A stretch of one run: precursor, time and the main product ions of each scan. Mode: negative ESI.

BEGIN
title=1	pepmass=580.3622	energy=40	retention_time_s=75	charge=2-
• [59.0141] 33
• [61.9882] 38
• [92.8357] 26
• [201.0714] 272
• [202.0788] 999
• [203.0869] 813
• [261.6144] 26
• [281.2516] 60
• [319.1230] 26
• [424.8148] 32
• [506.3223] 49
END

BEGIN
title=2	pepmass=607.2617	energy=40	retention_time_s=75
• [61.9881] 28
• [69.0950] 27
• [78.9592] 60
• [85.9279] 30
• [152.9962] 76
• [201.0710] 219
• [202.0788] 999
• [203.0869] 820
• [205.0018] 30
• [256.9131] 28
• [347.7973] 29
• [431.8008] 31
• [437.4210] 38
END

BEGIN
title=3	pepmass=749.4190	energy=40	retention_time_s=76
• [61.9885] 47
• [98.0790] 22
• [201.0715] 254
• [202.0788] 999
• [202.1030] 45
• [203.0514] 25
• [203.0869] 878
• [253.2188] 31
• [378.9435] 22
• [472.2249] 21
• [534.8596] 22
END

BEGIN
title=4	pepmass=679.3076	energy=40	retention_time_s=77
• [61.9885] 34
• [136.0399] 20
• [146.9658] 30
• [201.0722] 223
• [202.0788] 999
• [202.9786] 33
• [203.0524] 25
• [203.0866] 875
• [281.2493] 31
• [597.3038] 63
END

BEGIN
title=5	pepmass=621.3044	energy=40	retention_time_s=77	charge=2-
• [61.9883] 32
• [78.9593] 24
• [146.9661] 23
• [168.3351] 22
• [201.0716] 232
• [202.0788] 999
• [202.1028] 37
• [203.0327] 24
• [203.0866] 896
• [219.0826] 25
• [621.3043] 38
• [803.4024] 27
• [1056.8719] 21
• [1198.8077] 21
END

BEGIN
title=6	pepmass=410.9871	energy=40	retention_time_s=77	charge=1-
• [59.0141] 58
• [141.0180] 28
• [201.0707] 233
• [202.0570] 24
• [202.0788] 999
• [203.0871] 789
• [246.9814] 63
END

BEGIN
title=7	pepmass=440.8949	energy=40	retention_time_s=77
• [64.0936] 23
• [155.8177] 23
• [176.9294] 49
• [194.9402] 40
• [201.0713] 283
• [202.0788] 999
• [202.9766] 31
• [203.0513] 25
• [203.0870] 838
• [276.8919] 25
• [276.9427] 20
• [294.8990] 37
• [358.8907] 36
END

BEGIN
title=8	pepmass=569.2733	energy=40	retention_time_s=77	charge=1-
• [78.9592] 52
• [96.9697] 21
• [152.9958] 56
• [201.0722] 230
• [202.0788] 999
• [203.0869] 807
• [241.0136] 22
• [253.2177] 70
• [564.8897] 22
• [569.2707] 103
END

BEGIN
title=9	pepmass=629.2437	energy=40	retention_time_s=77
• [61.9885] 60
• [152.9966] 29
• [201.0713] 255
• [202.0788] 999
• [203.0869] 758
• [231.8231] 22
END

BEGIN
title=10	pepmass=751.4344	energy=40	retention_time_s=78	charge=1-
• [61.9883] 42
• [196.1341] 25
• [201.0725] 229
• [202.0788] 999
• [203.0867] 806
• [577.3539] 25
• [659.4342] 29
END

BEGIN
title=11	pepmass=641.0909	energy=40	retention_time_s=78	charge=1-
• [61.9885] 24
• [146.9654] 27
• [201.0718] 260
• [202.0788] 999
• [202.9784] 25
• [203.0868] 876
• [287.2186] 22
• [297.6797] 21
• [349.2196] 22
• [413.2406] 21
• [587.5765] 22
END

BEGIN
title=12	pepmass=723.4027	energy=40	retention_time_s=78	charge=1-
• [61.9885] 65
• [178.9191] 30
• [201.0714] 267
• [202.0788] 999
• [203.0873] 802
• [355.9651] 28
• [368.2360] 38
• [391.4414] 29
• [534.9535] 30
END

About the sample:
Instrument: Thermo Orbitrap Exploris 120
Run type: pooled QC
Sample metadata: material: Tumor cells; chromatography: HILIC; Atlantis Premier BEH Z-HILIC Column (2.1 × 100 mm, 1.7 μm)
Title: Metabolic Flux Analysis of Glycolysis and the Pentose Phosphate Pathway Using U-¹³C-Glucose Stable Isotope Tracing in Wild-type and sgTIGAR HT-29 Cl.16E Cells
Repository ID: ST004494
